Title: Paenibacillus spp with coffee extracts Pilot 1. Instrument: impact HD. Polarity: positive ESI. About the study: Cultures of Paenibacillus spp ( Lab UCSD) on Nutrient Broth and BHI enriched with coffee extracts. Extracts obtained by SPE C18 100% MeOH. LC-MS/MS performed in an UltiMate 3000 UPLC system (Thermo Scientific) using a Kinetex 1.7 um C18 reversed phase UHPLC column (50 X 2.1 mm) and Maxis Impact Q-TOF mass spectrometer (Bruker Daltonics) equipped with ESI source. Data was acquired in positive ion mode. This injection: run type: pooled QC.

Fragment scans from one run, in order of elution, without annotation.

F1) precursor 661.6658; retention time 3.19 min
strong (>30%): 341.171 244.110
medium (5-30%): 632.809 533.763 485.734 485.236 397.158 395.221 380.161 363.165 342.172 296.147 278.132 270.098 269.089 245.113 226.097 147.046 120.050 110.039 86.060 70.025

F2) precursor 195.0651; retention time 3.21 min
strong (>30%): 138.037
medium (5-30%): 195.064 150.941 139.040 132.928 123.012 110.038 109.007 83.023
weak (<5%): 154.046

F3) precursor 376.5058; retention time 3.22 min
strong (>30%): 195.065
medium (5-30%): 292.970 274.959 252.952 234.944 231.104 205.109 156.049 148.986 138.036 136.047 130.972 129.071 120.049 110.038 98.941 70.025
weak (<5%): 256.947 211.121 211.097 196.064 84.042

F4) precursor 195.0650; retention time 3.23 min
strong (>30%): 138.037 110.038
medium (5-30%): 195.065 150.941 139.040 132.928 123.012 83.023
weak (<5%): 154.046 109.007

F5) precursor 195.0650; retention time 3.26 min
strong (>30%): 138.037 110.038
medium (5-30%): 195.064 154.046 150.941 132.929 123.011 83.023

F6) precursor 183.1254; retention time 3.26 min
strong (>30%): 72.041
medium (5-30%): 153.111 116.953 115.021 98.941
weak (<5%): 134.968 121.044

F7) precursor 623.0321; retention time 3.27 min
strong (>30%): 623.031 558.014 540.003 477.984
medium (5-30%): 541.006 475.988 457.976 455.981 415.965 413.969 393.962 373.955 353.945 351.950 331.942 289.929
weak (<5%): 395.958 333.938 329.946 290.913 287.933 269.921

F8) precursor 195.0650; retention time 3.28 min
strong (>30%): 138.037 110.038
medium (5-30%): 195.065 150.941 132.928 123.012 109.006 83.023
weak (<5%): 154.047 98.026

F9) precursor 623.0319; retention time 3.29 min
strong (>30%): 623.032 558.015 540.003 477.984
medium (5-30%): 541.005 475.989 457.979 455.980 415.965 413.969 393.962 353.945 351.950 331.941 290.913 289.929
weak (<5%): 373.955 349.955 329.947 287.932 269.922 125.961

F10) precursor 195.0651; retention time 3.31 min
strong (>30%): 138.037 110.038
medium (5-30%): 195.065 132.928 123.012 83.023
weak (<5%): 150.942 109.006 98.025

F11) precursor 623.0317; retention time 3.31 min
strong (>30%): 623.031 558.013 540.003 477.984
medium (5-30%): 541.007 475.988 457.977 455.981 415.965 413.970 393.962 351.950 331.942 329.946 289.928 269.920
weak (<5%): 373.956 353.944 311.067 290.912 287.934 125.961

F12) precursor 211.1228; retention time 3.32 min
strong (>30%): 211.121 154.046 138.098 110.038 70.025
medium (5-30%): 183.124 168.055 167.130 162.078 156.052 153.039 132.927 114.059 98.025 93.010 86.058 83.023 72.005
weak (<5%): 184.130 166.096 152.044 150.942
